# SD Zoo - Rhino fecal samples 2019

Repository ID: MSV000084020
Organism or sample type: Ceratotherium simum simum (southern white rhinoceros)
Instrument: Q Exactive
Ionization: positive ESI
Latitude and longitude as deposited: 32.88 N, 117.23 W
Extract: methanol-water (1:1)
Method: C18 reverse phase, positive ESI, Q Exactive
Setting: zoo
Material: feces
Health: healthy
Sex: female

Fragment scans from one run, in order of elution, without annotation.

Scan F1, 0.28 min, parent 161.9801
m/z|相対強度
60.0812|0.028
72.0446|0.011
84.0445|0.024
85.0286|0.015
98.0602|0.015
102.0549|0.035
102.0913|0.017
103.0391|0.024
116.0707|0.014
116.1068|0.012
118.0865|0.028
126.0915|0.014
133.0347|0.033
138.9640|0.064
144.0657|0.012
156.9748|1.000
157.9757|0.074
161.9800|0.026

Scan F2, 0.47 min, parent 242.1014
m/z|相対強度
55.0549|0.122
84.0808|0.128
87.0442|0.111
100.0757|0.087
101.0601|0.141
124.0394|0.163
124.0755|0.080
126.0547|0.064
126.0910|0.066
138.0911|0.067
141.0658|0.125
142.0501|0.107
152.0711|0.141
153.1028|0.090
196.0953|0.133
196.1107|0.071
224.1262|0.076
242.0985|1.000

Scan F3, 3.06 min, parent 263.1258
m/z|相対強度
245.1536|0.102
263.1257|1.000

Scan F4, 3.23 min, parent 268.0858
m/z|相対強度
72.0814|0.019
107.0492|0.139
145.0649|0.058
147.0447|0.024
171.0328|0.057
184.8272|0.021
189.0436|0.049
209.0486|0.058
221.0966|0.049
225.0912|0.022
227.0592|0.489
245.0699|1.000
246.0725|0.037
249.0916|0.052
250.0950|0.025
250.1452|0.019
263.0804|0.439
264.0850|0.018

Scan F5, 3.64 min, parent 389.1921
m/z|相対強度
55.0546|0.051
104.0708|0.132
264.2945|0.078
389.1900|1.000

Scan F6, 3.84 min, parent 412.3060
m/z|相対強度
60.9983|0.052
84.0808|0.098
232.2879|0.061
412.3096|1.000

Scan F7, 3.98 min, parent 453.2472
m/z|相対強度
51.8328|0.047
100.1519|0.056
109.7928|0.055
116.8173|0.064
138.3982|0.059
144.1020|0.156
146.7944|0.072
148.7142|0.059
198.0108|0.065
453.2455|1.000

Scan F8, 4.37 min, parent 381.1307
m/z|相対強度
381.1308|1.000
381.2615|0.142

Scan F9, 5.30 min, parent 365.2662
m/z|相対強度
88.0408|0.039
303.3105|0.048
365.2678|1.000

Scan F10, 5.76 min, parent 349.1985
m/z|相対強度
92.1190|0.034
227.0395|0.033
329.9454|0.032
336.3828|0.032
349.1985|1.000

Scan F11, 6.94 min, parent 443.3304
m/z|相対強度
123.0415|0.112
348.9528|0.071
354.4155|0.070
443.3357|1.000

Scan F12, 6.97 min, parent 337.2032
m/z|相対強度
64.9777|0.358
74.9378|0.112
196.0435|0.122
282.1635|0.146
337.2041|1.000

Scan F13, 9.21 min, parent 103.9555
m/z|相対強度
58.0655|0.076
62.9295|1.000
75.1037|0.049

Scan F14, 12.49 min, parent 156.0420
m/z|相対強度
72.9374|0.660
73.9379|0.032
74.0966|0.135
74.9378|0.038
90.9477|0.220
113.9637|1.000
114.9657|0.115
115.9644|0.093
126.9554|0.045
130.0628|0.069
131.9743|0.420
132.9760|0.083
156.0421|0.662
